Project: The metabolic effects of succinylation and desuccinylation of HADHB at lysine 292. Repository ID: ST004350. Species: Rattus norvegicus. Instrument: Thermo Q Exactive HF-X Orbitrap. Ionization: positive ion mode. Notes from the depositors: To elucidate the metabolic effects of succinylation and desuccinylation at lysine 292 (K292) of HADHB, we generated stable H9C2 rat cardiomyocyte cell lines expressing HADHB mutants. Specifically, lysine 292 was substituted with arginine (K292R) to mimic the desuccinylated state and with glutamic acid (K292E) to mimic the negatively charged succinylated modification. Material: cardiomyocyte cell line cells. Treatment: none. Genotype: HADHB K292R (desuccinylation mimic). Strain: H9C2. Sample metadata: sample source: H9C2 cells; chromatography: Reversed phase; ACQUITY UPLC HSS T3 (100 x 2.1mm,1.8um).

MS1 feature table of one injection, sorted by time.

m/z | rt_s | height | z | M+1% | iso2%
764.490 | 45 | 5.0e6 | - | - | -
544.617 | 45 | 5.0e6 | - | - | -
532.649 | 45 | 4.8e6 | - | - | -
299.043 | 45 | 4.7e6 | - | - | -
586.630 | 45 | 4.7e6 | - | - | -
620.541 | 45 | 4.6e6 | - | - | -
796.416 | 45 | 4.3e6 | - | - | -
800.410 | 45 | 4.3e6 | - | - | -
778.448 | 45 | 4.2e6 | - | - | -
452.661 | 45 | 3.5e6 | - | - | -
287.900 | 45 | 3.5e6 | - | - | -
510.621 | 45 | 3.5e6 | - | - | -
414.757 | 45 | 3.4e6 | - | - | -
468.717 | 45 | 3.3e6 | - | - | -
345.859 | 45 | 3.3e6 | - | - | -
568.579 | 45 | 3.2e6 | - | - | -
404.686 | 45 | 3.1e6 | - | - | -
592.607 | 45 | 3.1e6 | - | - | -
862.435 | 45 | 3.0e6 | - | - | -
288.768 | 45 | 2.6e6 | - | - | -
389.880 | 45 | 2.6e6 | - | - | -
320.770 | 45 | 2.6e6 | - | - | -
522.600 | 45 | 2.5e6 | - | - | -
464.642 | 45 | 2.4e6 | - | - | -
670.516 | 45 | 2.4e6 | - | - | -
438.732 | 45 | 2.2e6 | - | - | -
461.775 | 45 | 2.1e6 | - | - | -
286.772 | 45 | 2.0e6 | - | - | -
554.599 | 45 | 2.0e6 | - | - | -
578.627 | 45 | 1.9e6 | - | - | -
519.733 | 45 | 1.8e6 | - | - | -
403.909 | 45 | 1.8e6 | - | - | -
462.643 | 45 | 1.7e6 | - | - | -
401.821 | 45 | 1.7e6 | - | - | -
336.792 | 45 | 1.6e6 | - | - | -
214.006 | 45 | 9.1e6 | - | - | -
277.062 | 45 | 8.5e6 | - | - | -
494.648 | 45 | 6.1e6 | - | - | -
264.014 | 45 | 5.7e6 | - | - | -
354.778 | 45 | 5.5e6 | - | - | -
706.527 | 45 | 5.1e6 | - | - | -
329.923 | 45 | 4.9e6 | - | - | -
274.839 | 45 | 4.9e6 | - | - | -
474.691 | 45 | 4.5e6 | - | - | -
285.903 | 45 | 4.4e6 | - | - | -
398.987 | 45 | 4.4e6 | - | - | -
221.988 | 45 | 4.3e6 | - | - | -
219.027 | 45 | 4.2e6 | - | - | -
227.944 | 45 | 4.2e6 | - | - | -
458.943 | 45 | 4.0e6 | - | - | -
400.984 | 45 | 3.8e6 | - | - | -
279.947 | 45 | 3.4e6 | - | - | -
343.862 | 45 | 3.4e6 | - | - | -
392.752 | 45 | 3.3e6 | - | - | -
387.883 | 45 | 3.2e6 | - | - | -
456.944 | 45 | 3.2e6 | - | - | -
334.794 | 45 | 3.0e6 | - | - | -
450.712 | 45 | 3.0e6 | - | - | -
563.754 | 45 | 2.8e6 | - | - | -
403.818 | 45 | 2.8e6 | - | - | -
273.963 | 45 | 2.8e6 | - | - | -
844.437 | 45 | 2.7e6 | - | - | -
377.006 | 45 | 2.6e6 | - | - | -
574.858 | 45 | 2.6e6 | - | - | -
445.842 | 45 | 2.5e6 | - | - | -
503.802 | 45 | 2.4e6 | - | - | -
516.902 | 45 | 2.4e6 | - | - | -
397.861 | 45 | 2.3e6 | - | - | -
240.860 | 45 | 2.2e6 | - | - | -
180.147 | 45 | 2.2e6 | - | - | -
229.941 | 45 | 2.0e6 | - | - | -
185.960 | 45 | 1.9e6 | - | - | -
287.939 | 45 | 1.8e6 | - | - | -
434.740 | 46 | 9.4e6 | - | - | -
271.965 | 46 | 9.3e6 | - | - | -
170.033 | 46 | 6.7e6 | - | - | -
436.736 | 46 | 6.4e6 | - | - | -
175.119 | 46 | 5.5e6 | - | - | -
170.042 | 46 | 4.6e6 | - | - | -
249.983 | 46 | 3.7e6 | - | - | -
276.836 | 46 | 3.5e6 | - | - | -
331.921 | 46 | 3.3e6 | - | - | -
142.047 | 46 | 3.1e6 | - | - | -
244.080 | 46 | 3.0e6 | - | - | -
447.839 | 46 | 2.7e6 | - | - | -
266.011 | 46 | 2.6e6 | - | - | -
505.799 | 46 | 2.6e6 | - | - | -
337.906 | 46 | 2.5e6 | - | - | -
379.003 | 46 | 2.3e6 | - | - | -
390.755 | 46 | 2.1e6 | - | - | -
463.814 | 46 | 1.7e6 | - | - | -
251.980 | 46 | 1.6e6 | - | - | -
494.688 | 46 | 1.5e6 | - | - | -
632.819 | 46 | 1.5e6 | - | - | -
171.150 | 47 | 7.2e6 | - | - | -
241.023 | 47 | 5.5e6 | - | - | -
150.059 | 47 | 4.8e6 | - | - | -
162.076 | 47 | 3.2e6 | - | - | -
339.902 | 47 | 2.7e6 | - | - | -
401.913 | 47 | 2.7e6 | - | - | -
152.032 | 47 | 2.2e6 | - | - | -
100.917 | 47 | 2.0e6 | - | - | -
507.795 | 47 | 2.0e6 | - | - | -
431.995 | 48 | 9.1e6 | - | - | -
197.041 | 48 | 8.3e6 | - | - | -
86.097 | 48 | 7.1e6 | - | - | -
308.090 | 48 | 6.6e6 | - | - | -
226.045 | 48 | 5.3e6 | - | - | -
132.987 | 48 | 5.2e6 | - | - | -
231.972 | 48 | 5.2e6 | - | - | -
489.952 | 48 | 4.1e6 | - | - | -
320.964 | 48 | 2.8e6 | - | - | -
194.022 | 48 | 2.5e6 | - | - | -
156.964 | 48 | 1.7e6 | - | - | -
183.110 | 48 | 5.4e6 | - | - | -
534.748 | 48 | 4.3e6 | - | - | -
654.655 | 48 | 4.0e6 | - | - | -
173.079 | 48 | 4.0e6 | - | - | -
93.141 | 48 | 3.4e6 | - | - | -
165.014 | 48 | 3.2e6 | - | - | -
712.613 | 48 | 2.4e6 | - | - | -
184.058 | 48 | 1.5e6 | - | - | -
157.084 | 48 | 1.3e6 | - | - | -
224.903 | 49 | 9.0e6 | - | - | -
442.876 | 49 | 8.5e6 | - | - | -
202.970 | 49 | 8.0e6 | - | - | -
536.746 | 49 | 7.9e6 | - | - | -
476.789 | 49 | 7.8e6 | - | - | -
134.019 | 49 | 7.8e6 | - | - | -
296.839 | 49 | 7.3e6 | - | - | -
294.842 | 49 | 6.7e6 | - | - | -
500.836 | 49 | 6.3e6 | - | - | -
422.822 | 49 | 6.2e6 | - | - | -
538.740 | 49 | 5.4e6 | - | - | -
594.702 | 49 | 5.4e6 | - | - | -
386.917 | 49 | 4.9e6 | - | - | -
224.952 | 49 | 4.8e6 | - | - | -
618.748 | 49 | 4.6e6 | - | - | -
262.924 | 49 | 4.6e6 | - | - | -
364.867 | 49 | 3.7e6 | - | - | -
328.955 | 49 | 3.6e6 | - | - | -
214.025 | 49 | 3.5e6 | - | - | -
558.795 | 49 | 3.5e6 | - | - | -
552.720 | 49 | 3.1e6 | - | - | -
306.889 | 49 | 3.1e6 | - | - | -
284.972 | 49 | 2.7e6 | - | - | -
153.034 | 49 | 2.5e6 | - | - | -
106.046 | 49 | 2.3e6 | - | - | -
80.954 | 49 | 2.2e6 | - | - | -
794.612 | 49 | 2.1e6 | - | - | -
306.907 | 49 | 2.1e6 | - | - | -
612.670 | 49 | 2.0e6 | - | - | -
710.616 | 49 | 2.0e6 | - | - | -
180.922 | 49 | 1.9e6 | - | - | -
384.916 | 50 | 9.4e6 | - | - | -
238.881 | 50 | 8.9e6 | - | - | -
304.890 | 50 | 8.6e6 | - | - | -
444.875 | 50 | 6.7e6 | - | - | -
502.831 | 50 | 6.3e6 | - | - | -
560.788 | 50 | 5.7e6 | - | - | -
274.964 | 50 | 5.3e6 | - | - | -
480.781 | 50 | 5.1e6 | - | - | -
217.006 | 50 | 5.0e6 | - | - | -
328.937 | 50 | 4.6e6 | - | - | -
299.009 | 50 | 4.4e6 | - | - | -
466.920 | 50 | 4.4e6 | - | - | -
217.105 | 50 | 4.2e6 | - | - | -
318.887 | 50 | 4.0e6 | - | - | -
376.846 | 50 | 3.5e6 | - | - | -
434.803 | 50 | 3.3e6 | - | - | -
320.884 | 50 | 3.2e6 | - | - | -
676.700 | 50 | 3.1e6 | - | - | -
326.874 | 50 | 3.0e6 | - | - | -
562.778 | 50 | 3.0e6 | - | - | -
652.655 | 50 | 3.0e6 | - | - | -
150.977 | 50 | 2.9e6 | - | - | -
524.878 | 50 | 2.9e6 | - | - | -
362.849 | 50 | 2.9e6 | - | - | -
620.744 | 50 | 2.9e6 | - | - | -
310.875 | 50 | 2.8e6 | - | - | -
678.700 | 50 | 2.7e6 | - | - | -
308.878 | 50 | 2.7e6 | - | - | -
494.755 | 50 | 2.5e6 | - | - | -
584.833 | 50 | 2.3e6 | - | - | -
332.924 | 50 | 2.3e6 | - | - | -
610.672 | 50 | 2.0e6 | - | - | -
124.938 | 50 | 1.8e6 | - | - | -
182.902 | 50 | 1.8e6 | - | - | -
252.917 | 50 | 1.6e6 | - | - | -
123.972 | 51 | 7.9e6 | - | - | -
192.961 | 51 | 4.8e6 | - | - | -
178.925 | 51 | 4.3e6 | - | - | -
596.693 | 51 | 4.2e6 | - | - | -
79.990 | 51 | 4.1e6 | - | - | -
250.920 | 51 | 3.1e6 | - | - | -
540.705 | 51 | 2.5e6 | - | - | -
378.844 | 51 | 2.4e6 | - | - | -
313.235 | 51 | 2.4e6 | - | - | -
736.659 | 51 | 2.3e6 | - | - | -
716.582 | 51 | 2.2e6 | - | - | -
